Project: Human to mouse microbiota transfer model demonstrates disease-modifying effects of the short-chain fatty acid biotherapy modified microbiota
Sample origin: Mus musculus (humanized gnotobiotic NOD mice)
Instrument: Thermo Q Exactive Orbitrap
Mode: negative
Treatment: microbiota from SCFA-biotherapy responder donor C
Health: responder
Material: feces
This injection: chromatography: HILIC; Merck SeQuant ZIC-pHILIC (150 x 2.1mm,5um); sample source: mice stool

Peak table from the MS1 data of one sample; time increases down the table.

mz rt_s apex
264.1089 674 3.8e5
288.1274 674 3.0e5
147.0662 674 2.8e5
446.1766 674 2.6e5
281.1140 675 6.9e5
242.0279 675 4.4e5
118.9418 675 4.3e5
152.0022 675 3.4e5
96.9599 675 2.6e5
240.0506 675 2.5e5
180.0276 676 1.0e6
181.0176 676 5.3e5
209.0123 676 5.1e5
152.0355 676 4.5e5
236.1140 676 4.2e5
203.0211 676 3.2e5
401.0735 676 3.0e5
188.0563 677 8.0e5
309.1066 677 3.8e5
149.0719 677 3.8e5
153.0191 677 3.8e5
342.1181 677 3.1e5
385.0812 677 3.1e5
370.1131 677 2.8e5
287.1247 678 1.9e6
269.1142 678 6.2e5
397.1862 678 4.4e5
156.0778 678 4.1e5
189.0879 678 4.0e5
220.0201 678 3.3e5
199.0611 678 2.8e5
280.0936 678 2.8e5
205.0351 679 1.8e6
421.1347 679 5.5e5
196.0283 679 3.9e5
348.1180 679 2.9e5
319.0820 680 1.5e6
176.0022 680 7.3e5
214.0830 680 7.1e5
355.1010 680 3.8e5
273.0811 681 3.4e5
300.1204 681 1.7e6
159.0375 681 4.6e5
171.0662 681 4.2e5
154.0573 681 4.1e5
343.1163 681 3.7e5
365.1348 681 3.5e5
308.0766 681 2.9e5
201.0512 681 2.5e5
282.0288 682 1.1e6
193.0174 682 7.5e5
173.0567 682 4.5e5
278.1243 682 3.1e5
234.0981 682 2.8e5
232.0825 683 1.6e6
257.0663 683 1.1e6
303.1202 683 3.1e5
294.0599 683 2.6e5
219.0873 684 6.0e5
85.0293 684 2.7e5
168.0664 684 2.5e5
172.0978 685 2.6e6
181.0506 685 1.0e6
314.0870 685 5.3e5
273.1339 685 3.9e5
184.0727 685 3.6e5
317.0995 685 2.5e5
224.0234 686 5.2e5
87.0087 686 3.8e5
349.1145 686 3.1e5
350.1200 686 2.7e5
270.1097 687 4.3e5
171.0524 687 3.5e5
322.1014 687 3.0e5
217.0284 687 2.7e5
187.0247 688 3.1e5
389.1730 689 5.4e5
239.0674 689 5.3e5
514.3241 690 2.1e6
327.0718 690 1.5e6
313.1045 690 7.9e5
223.0459 690 6.5e5
325.1531 690 5.3e5
169.0178 690 4.1e5
236.0233 690 4.0e5
292.0496 691 1.3e6
353.0838 691 3.8e5
171.0297 691 3.4e5
349.0897 691 2.7e5
267.0473 692 7.3e5
344.1651 692 3.6e5
146.9659 692 3.0e5
303.1446 692 2.9e5
227.0672 692 2.9e5
165.0766 692 2.7e5
185.0930 693 4.5e5
143.0587 693 4.0e5
222.0704 693 3.8e5
276.0494 693 3.4e5
170.0570 694 7.4e5
124.9913 695 2.9e6
258.1094 695 7.2e5
740.4927 695 5.9e5
121.0293 695 5.6e5
345.0977 695 4.5e5
403.1032 695 3.3e5
184.0978 695 2.9e5
202.1196 695 2.8e5
194.0128 695 2.6e5
225.0645 696 6.1e5
238.0953 696 3.0e5
253.0353 697 2.8e6
343.1624 697 2.0e6
256.1665 697 1.2e6
275.0888 697 5.1e5
411.2032 697 3.7e5
415.1715 697 3.1e5
146.0821 697 2.7e5
216.1134 698 2.2e6
283.0785 698 1.4e6
259.1299 698 1.3e6
285.0940 698 1.1e6
187.1086 698 1.0e6
204.0868 698 9.4e5
197.0453 698 7.8e5
410.1314 698 5.1e5
290.1146 698 4.8e5
228.0511 698 4.1e5
191.0196 698 3.3e5
132.0665 698 3.3e5
306.0644 698 2.8e5
206.0744 698 2.8e5
128.0350 699 2.5e6
129.0192 699 9.3e5
131.0348 699 7.9e5
249.1090 699 4.4e5
147.0298 700 1.4e6
198.0883 700 5.7e5
190.0121 700 2.8e5
215.1100 700 2.6e5
306.1196 701 6.0e5
165.0555 701 3.9e5
254.1145 701 3.8e5
320.0778 701 3.4e5
310.0535 701 2.7e5
264.0506 701 2.6e5
329.1026 702 2.4e6
288.0711 702 1.1e6
513.1934 702 5.7e5
258.0746 703 4.0e5
263.0227 703 3.6e5
154.0369 703 2.6e5
172.9912 703 9.0e5
258.0613 703 5.8e5
511.1773 703 4.0e5
164.0351 703 3.1e5
256.0591 703 3.1e5
206.0827 703 2.8e5
175.0722 704 1.5e6
138.0559 704 4.1e5
371.1448 704 3.2e5
355.1152 704 2.6e5
347.1466 705 7.5e5
269.0781 705 4.6e5
309.0815 705 2.8e5
123.0450 706 3.0e5
141.0192 706 2.5e5
399.1506 707 3.3e5
210.0694 707 3.2e5
308.0899 708 6.2e5
211.0720 708 4.6e5
180.0413 708 3.8e5
133.0505 708 3.7e5
317.1352 708 2.7e5
334.1139 708 2.7e5
323.1239 708 2.6e5
274.1408 709 1.7e6
217.0355 709 3.7e5
173.0078 710 4.3e5
289.0563 710 3.1e5
351.0864 710 3.1e5
225.0989 710 2.7e5
311.0882 710 2.5e5
319.1149 711 8.7e5
313.0561 711 4.6e5
329.1472 712 9.1e5
432.1502 712 3.3e5
343.1154 712 2.6e5
220.0394 713 2.1e6
349.1618 713 4.1e5
130.0984 713 3.6e5
563.1398 713 3.5e5
121.0505 713 3.0e5
152.9957 713 1.4e6
182.0570 713 1.3e6
138.0672 713 5.7e5
264.0610 713 3.8e5
453.1509 713 3.2e5
290.0345 713 2.9e5
234.0378 714 5.7e5
